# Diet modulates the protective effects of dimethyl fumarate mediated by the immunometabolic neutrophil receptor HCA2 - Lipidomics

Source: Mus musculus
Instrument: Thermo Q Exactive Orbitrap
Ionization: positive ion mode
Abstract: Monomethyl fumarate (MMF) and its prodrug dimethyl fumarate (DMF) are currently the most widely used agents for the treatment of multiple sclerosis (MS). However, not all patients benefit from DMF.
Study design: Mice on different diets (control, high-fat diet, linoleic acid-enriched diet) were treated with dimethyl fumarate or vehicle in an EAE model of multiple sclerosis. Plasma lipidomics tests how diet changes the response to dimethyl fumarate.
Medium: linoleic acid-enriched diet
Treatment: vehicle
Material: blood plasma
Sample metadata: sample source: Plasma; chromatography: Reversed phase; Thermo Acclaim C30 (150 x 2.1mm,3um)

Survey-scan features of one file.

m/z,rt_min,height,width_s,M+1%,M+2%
560.307,3.41,4.9e6,19,-,-
1001.647,3.41,2.6e6,9,-,-
862.510,3.41,1.4e6,11,-,-
958.616,3.45,1.0e7,15,108,-
980.630,3.45,7.8e6,17,102,-
1092.696,3.45,5.0e6,11,-,-
848.509,3.45,3.4e6,11,67,-
835.543,3.45,3.3e6,11,-,-
826.494,3.45,3.1e6,20,109,-
879.569,3.45,2.8e6,11,92,-
857.556,3.45,2.6e6,11,125,-
817.981,3.45,2.6e6,11,106,-
870.522,3.45,1.9e6,13,-,-
928.590,3.45,1.9e6,8,-,-
892.537,3.45,1.5e6,13,-,-
950.604,3.45,7.8e5,11,-,-
480.341,3.50,3.8e6,11,27,-
511.275,3.50,3.1e6,14,26,-
804.482,3.50,3.0e6,11,-,-
795.970,3.50,2.9e6,16,56,-
773.955,3.50,2.6e6,14,62,-
530.356,3.50,2.3e6,26,31,-
906.077,3.50,1.9e6,16,95,-
814.032,3.50,1.9e6,14,-,-
352.318,3.50,1.7e6,11,-,-
459.244,3.50,1.5e6,14,-,-
752.445,3.50,1.5e6,14,-,-
586.323,3.50,1.5e6,11,-,-
519.321,3.50,1.4e6,14,-,-
615.738,3.54,1.3e7,16,105,-
601.063,3.54,7.0e6,22,96,-
884.064,3.54,2.3e6,14,118,-
791.518,3.54,1.6e6,11,31,-
782.470,3.54,1.5e6,14,113,-
374.300,3.54,1.4e6,16,-,-
598.383,3.54,8.5e5,11,-,-
586.387,3.59,6.5e6,16,96,-
818.025,3.59,3.9e6,17,102,-
796.011,3.59,3.2e6,17,106,-
840.038,3.59,2.9e6,19,45,-
1137.517,3.59,2.7e6,20,62,-
862.051,3.59,2.4e6,16,111,-
1163.532,3.59,2.3e6,14,71,-
309.276,3.59,1.6e6,24,-,-
769.505,3.59,1.5e6,16,66,-
1111.500,3.59,1.5e6,8,-,-
747.492,3.59,8.8e5,14,-,-
1159.498,3.59,8.3e5,17,-,-
595.722,3.59,8.1e5,14,-,-
542.318,3.59,6.6e5,14,-,-
784.572,3.59,4.8e5,14,-,-
782.513,3.63,1.2e7,17,85,-
532.333,3.63,4.6e6,14,32,-
571.712,3.63,2.8e6,14,97,-
773.999,3.63,2.7e6,17,90,-
1125.516,3.63,1.7e6,11,-,-
1097.523,3.63,1.4e6,11,79,-
473.260,3.63,1.3e6,14,-,-
751.987,3.63,1.2e6,17,117,-
557.037,3.63,1.0e6,22,73,-
1238.722,3.63,9.4e5,17,81,-
492.341,3.63,9.0e5,9,-,-
1150.671,3.63,8.4e5,14,72,-
1282.747,3.63,7.4e5,11,-,-
548.309,3.63,5.9e5,14,-,-
676.230,3.68,9.5e6,18,46,10
760.500,3.68,9.4e6,16,86,-
738.487,3.68,5.6e6,16,86,-
614.177,3.68,4.8e6,18,35,-
1231.338,3.68,3.9e6,14,89,28
657.198,3.68,2.5e6,16,41,-
684.159,3.68,2.5e6,14,38,-
895.427,3.68,1.4e6,11,-,-
698.211,3.68,1.2e6,16,-,-
706.141,3.68,1.1e6,14,-,-
1194.696,3.68,9.5e5,20,-,-
656.165,3.68,9.3e5,23,67,-
1185.514,3.68,9.0e5,11,-,-
674.234,3.68,6.8e5,11,-,-
536.368,3.73,8.4e6,13,29,-
716.474,3.73,2.6e6,14,78,-
694.461,3.73,1.7e6,14,71,-
558.349,3.73,1.5e6,18,-,-
632.167,3.73,8.5e5,23,-,-
1247.333,3.73,7.9e5,14,-,-
1106.645,3.73,6.3e5,11,-,-
371.099,3.77,6.1e6,7,-,-
554.172,3.77,5.7e6,7,47,-
355.067,3.77,3.0e6,7,-,-
870.885,3.81,5.9e5,16,-,-
574.383,3.85,9.5e6,11,35,-
1161.517,3.85,6.5e6,9,71,-
428.371,3.85,3.1e6,9,28,-
596.365,3.85,2.2e6,11,-,-
562.324,3.89,1.1e7,13,31,-
650.436,3.89,5.2e6,11,40,-
341.303,3.89,3.1e6,19,-,-
572.365,3.92,7.9e6,20,-,-
1594.575,3.98,8.6e6,8,175,-
1085.681,4.02,4.6e6,12,56,-
808.532,4.02,3.2e6,12,-,-
524.410,4.06,1.3e7,12,30,-
1095.726,4.06,7.4e6,8,50,-
1365.887,4.06,3.3e6,14,-,-
532.373,4.06,1.8e6,8,-,-
1027.663,4.09,2.3e6,7,-,-
614.337,4.12,2.0e6,9,-,-
594.409,4.16,8.9e6,11,28,7
696.456,4.16,6.7e5,7,-,-
497.340,4.16,5.8e5,23,-,-
1177.662,4.16,5.1e5,7,-,-
338.340,4.16,5.1e5,19,-,-
563.547,4.18,1.3e7,11,43,-
526.285,4.18,9.7e5,8,-,-
740.547,4.18,7.2e5,6,-,-
265.251,4.18,6.5e5,8,-,-
304.259,4.18,5.9e5,6,-,-
696.521,4.18,4.0e5,8,-,-
631.327,4.18,2.8e5,6,-,-
617.462,4.20,7.9e5,19,42,-
465.232,4.20,4.6e5,8,-,-
576.399,4.23,1.7e6,9,31,-
408.306,4.23,1.5e6,9,20,-
406.290,4.23,4.6e5,7,-,-
813.350,4.23,2.4e5,5,-,-
628.191,4.26,3.7e6,9,57,50
371.099,4.26,3.3e5,9,-,-
366.217,4.26,3.3e5,7,-,-
585.267,4.29,2.2e6,8,36,7
508.374,4.29,7.2e5,10,34,-
299.137,4.29,5.5e5,8,-,-
607.249,4.29,5.3e5,8,37,-
653.482,4.29,4.4e5,7,32,-
629.230,4.29,4.3e5,7,-,-
651.213,4.29,3.3e5,8,36,-
440.290,4.32,3.1e5,9,35,-
406.327,4.32,2.7e5,41,30,-
732.476,4.32,2.1e5,9,49,-
664.451,4.35,4.7e5,12,36,-
707.503,4.35,3.2e5,11,40,-
560.366,4.37,3.8e6,11,34,6
532.371,4.37,1.2e6,11,29,-
501.293,4.37,7.8e5,13,27,-
473.298,4.37,4.1e5,9,27,-
639.444,4.37,3.0e5,18,-,-
576.339,4.37,2.6e5,13,-,-
628.353,4.37,2.5e5,13,34,-
620.425,4.37,2.1e5,11,-,-
510.390,4.41,8.3e6,11,29,5
771.642,4.41,1.6e6,8,51,-
489.310,4.41,1.2e6,9,34,-
602.415,4.41,1.2e6,9,35,-
511.293,4.41,1.1e6,9,33,-
424.280,4.41,8.2e5,9,27,-
896.611,4.41,8.0e5,9,57,-
266.171,4.41,6.0e5,9,-,-
466.327,4.41,6.0e5,7,18,-
564.400,4.41,4.8e5,17,29,-
520.374,4.41,4.0e5,13,35,-
250.176,4.41,3.6e5,9,-,-
334.307,4.41,2.2e5,8,-,-
793.624,4.43,3.5e6,9,54,13
710.195,4.43,1.7e6,8,60,40
362.301,4.43,8.5e5,9,27,-
536.405,4.43,6.0e5,11,33,-
431.382,4.43,2.5e5,12,-,-
584.426,4.47,5.3e5,10,35,-
637.489,4.47,3.4e5,9,40,-
678.468,4.50,2.1e6,12,47,10
700.450,4.50,3.2e5,17,42,-
529.369,4.50,2.0e5,10,-,-
672.463,4.55,1.7e6,14,37,10
650.482,4.55,4.8e5,10,41,-
503.327,4.55,3.7e5,16,32,-
456.403,4.55,2.8e5,10,35,-
719.568,4.55,2.2e5,18,56,-
635.473,4.58,3.7e5,18,40,-
1334.741,4.64,2.5e5,9,67,-
1351.766,4.64,2.1e5,9,58,-
955.587,4.66,9.9e5,10,59,-
694.440,4.66,5.3e5,10,47,-
423.307,4.66,4.5e5,8,28,-
547.291,4.66,2.9e5,16,-,-
657.455,4.66,2.6e5,9,-,-
525.309,4.66,2.6e5,12,35,-
688.439,4.66,2.1e5,6,-,-
546.351,4.68,5.9e6,11,29,5
720.455,4.68,2.3e6,8,38,-
656.469,4.68,1.5e6,8,-,-
544.336,4.68,1.4e6,13,28,-
487.278,4.68,1.3e6,11,24,-
698.474,4.68,1.2e6,8,47,-
950.634,4.68,1.2e6,9,65,26
727.499,4.68,1.1e6,8,-,-
518.320,4.68,8.7e5,13,27,-
455.333,4.68,7.1e5,9,-,-
705.517,4.68,6.4e5,10,-,-
459.341,4.68,6.3e5,9,-,-
916.378,4.68,5.0e5,7,-,-
459.246,4.68,3.0e5,11,-,-
